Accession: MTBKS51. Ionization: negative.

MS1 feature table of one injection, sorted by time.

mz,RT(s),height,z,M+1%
875.657,1012,2.2e1,-,-
629.457,1012,1.9e1,-,-
1105.805,1013,5.2e1,-,-
1139.812,1013,3.6e1,1,68
977.695,1013,2.3e1,-,-
1119.842,1013,6.7e1,-,-
263.161,1013,6.2e1,-,-
1077.771,1013,4.2e1,-,-
998.796,1013,2.2e1,-,-
929.678,1014,6.7e1,-,-
1107.820,1014,3.4e1,-,-
612.430,1014,3.1e1,-,-
829.610,1014,3.8e1,-,-
219.843,1014,2.5e1,-,-
807.635,1014,1.9e1,-,-
788.586,1014,1.7e1,-,-
889.677,1015,4.3e1,-,-
686.497,1015,3.3e1,-,-
1081.788,1015,1.6e1,-,-
831.610,1015,5.4e1,-,-
899.657,1015,5.1e1,-,-
701.514,1015,3.0e1,-,-
715.509,1015,3.0e1,-,-
569.433,1015,2.5e1,-,-
1066.813,1016,3.0e1,-,-
1175.817,1016,2.4e1,-,-
802.615,1016,1.5e1,-,-
406.271,1016,4.8e1,-,-
925.679,1016,3.9e1,-,-
325.186,1016,3.1e1,-,-
830.618,1016,2.5e1,-,-
118.901,1016,2.3e1,-,-
926.229,1016,1.7e1,-,-
992.729,1017,2.1e1,-,-
534.454,1017,1.7e1,-,-
1122.834,1017,2.9e1,-,-
977.700,1017,2.1e1,-,-
541.423,1018,3.3e1,-,-
1118.791,1018,1.8e1,-,-
831.597,1018,4.9e1,-,-
1035.752,1018,3.4e1,-,-
1155.818,1018,2.0e1,-,-
945.676,1019,3.6e1,-,-
1088.768,1019,1.5e1,-,-
527.442,1019,3.7e1,-,-
781.443,1019,3.6e1,-,-
727.504,1019,3.4e1,-,-
1022.698,1019,1.9e1,-,-
1107.810,1020,4.5e1,-,-
719.477,1020,3.0e1,-,-
571.382,1020,6.3e1,-,-
725.509,1020,3.6e1,-,-
924.674,1020,3.4e1,-,-
845.596,1020,3.1e1,-,-
101.931,1021,5.2e1,-,-
930.671,1021,5.2e1,-,-
1139.798,1021,3.4e1,-,-
1007.724,1021,2.4e1,-,-
935.681,1021,2.1e1,-,-
761.626,1021,1.8e1,-,-
1075.747,1021,1.6e1,-,-
899.656,1022,4.5e1,-,-
712.510,1022,3.2e1,-,-
957.725,1022,3.0e1,-,-
897.673,1022,3.0e1,-,-
922.670,1022,2.5e1,-,-
242.172,1022,1.5e1,-,-
1119.830,1022,6.8e1,-,-
132.868,1022,4.4e1,-,-
1147.815,1022,4.1e1,-,-
1137.852,1022,3.3e1,-,-
904.681,1022,3.3e1,-,-
728.519,1022,2.6e1,-,-
137.891,1022,2.4e1,-,-
713.508,1023,6.6e1,-,-
1175.820,1023,2.8e1,-,-
927.657,1023,2.4e1,-,-
1061.769,1023,2.2e1,-,-
1019.744,1023,2.0e1,-,-
1109.822,1023,1.8e1,-,-
672.465,1023,1.8e1,-,-
1068.807,1023,1.5e1,-,-
199.804,1023,6.7e1,-,-
831.610,1023,6.0e1,-,-
1077.792,1023,6.0e1,1,80
711.504,1023,5.6e1,-,-
656.503,1023,4.7e1,-,-
1149.834,1023,3.6e1,-,-
153.869,1023,1.9e1,-,-
1094.806,1023,1.7e1,-,-
873.651,1024,5.4e1,1,70
641.437,1024,4.3e1,-,-
909.712,1024,3.3e1,1,88
941.698,1024,2.8e1,-,-
1101.797,1024,1.8e1,-,-
1106.827,1024,5.8e1,-,-
1121.847,1024,4.6e1,-,-
1078.768,1024,4.6e1,-,-
1117.809,1024,3.6e1,-,-
529.436,1024,2.2e1,-,-
900.671,1025,3.2e1,-,-
1065.788,1025,7.2e1,1,36
1051.780,1025,4.2e1,-,-
905.676,1025,2.1e1,-,-
201.803,1025,1.9e1,-,-
871.653,1026,4.6e1,1,59
1139.821,1026,4.4e1,-,-
925.216,1026,2.5e1,-,-
1180.836,1026,2.0e1,-,-
953.704,1026,1.9e1,-,-
1077.775,1026,5.7e1,-,-
931.670,1026,5.1e1,1,64
678.419,1026,3.6e1,-,-
713.188,1026,2.7e1,-,-
1074.793,1026,2.3e1,-,-
339.198,1026,2.2e1,-,-
1138.803,1026,1.9e1,-,-
178.844,1026,1.4e1,-,-
627.448,1027,6.5e1,-,-
406.273,1027,4.5e1,-,-
904.668,1027,3.6e1,-,-
993.731,1027,2.3e1,-,-
1034.734,1027,1.5e1,-,-
713.487,1027,5.9e1,-,-
649.238,1027,2.9e1,-,-
977.700,1027,2.5e1,-,-
691.537,1027,2.3e1,-,-
1059.800,1027,2.3e1,-,-
1047.756,1027,2.3e1,-,-
496.336,1028,4.3e1,-,-
672.497,1028,3.2e1,-,-
1151.824,1028,2.7e1,-,-
715.489,1028,2.7e1,-,-
657.519,1028,2.0e1,-,-
1239.862,1028,1.8e1,-,-
1136.835,1028,6.0e1,1,56
899.645,1028,5.3e1,-,-
1108.850,1028,2.3e1,-,-
801.594,1028,1.8e1,-,-
789.541,1029,5.3e1,-,-
529.447,1029,3.4e1,-,-
807.616,1029,2.1e1,-,-
781.604,1029,2.0e1,-,-
914.668,1029,1.9e1,-,-
733.444,1029,1.5e1,-,-
918.663,1029,4.8e1,-,-
1092.778,1029,3.4e1,-,-
1148.839,1029,2.7e1,-,-
1123.838,1029,2.1e1,-,-
928.669,1029,1.9e1,-,-
969.730,1029,1.7e1,-,-
1178.819,1029,1.3e1,-,-
485.288,1030,5.6e1,-,-
1121.816,1030,4.3e1,-,-
1440.995,1030,2.1e1,-,-
798.581,1031,3.8e1,-,-
1137.822,1031,2.9e1,-,-
775.553,1031,2.9e1,-,-
1101.753,1031,1.8e1,-,-
714.500,1031,3.3e1,-,-
325.181,1031,2.9e1,-,-
600.370,1031,2.1e1,-,-
891.670,1031,1.9e1,-,-
184.864,1031,1.7e1,-,-
859.622,1032,5.5e1,-,-
1077.780,1032,5.4e1,1,84
118.901,1032,3.1e1,-,-
871.677,1032,3.1e1,-,-
1035.753,1032,2.9e1,-,-
993.692,1032,2.7e1,-,-
713.165,1032,2.4e1,-,-
628.478,1032,2.3e1,-,-
1005.741,1032,2.3e1,-,-
1050.781,1032,6.4e1,-,-
453.350,1032,6.2e1,-,-
101.931,1032,5.4e1,-,-
815.596,1032,2.6e1,-,-
201.803,1032,1.7e1,-,-
1169.853,1032,1.6e1,-,-
102.933,1032,1.5e1,-,-
1065.798,1033,6.8e1,-,-
713.498,1033,5.9e1,-,-
919.678,1033,4.1e1,-,-
406.273,1033,3.8e1,-,-
886.683,1033,3.3e1,-,-
293.173,1033,3.0e1,-,-
1150.858,1033,2.0e1,-,-
1179.825,1034,4.0e1,1,91
1007.752,1034,1.7e1,-,-
164.837,1034,3.7e1,-,-
875.649,1034,3.6e1,-,-
1079.771,1034,2.6e1,-,-
819.595,1034,2.5e1,-,-
673.514,1034,2.0e1,-,-
1073.745,1034,1.7e1,-,-
918.676,1035,4.5e1,-,-
349.233,1035,3.5e1,-,-
1140.846,1035,1.9e1,-,-
850.637,1035,1.8e1,-,-
1117.816,1035,3.6e1,-,-
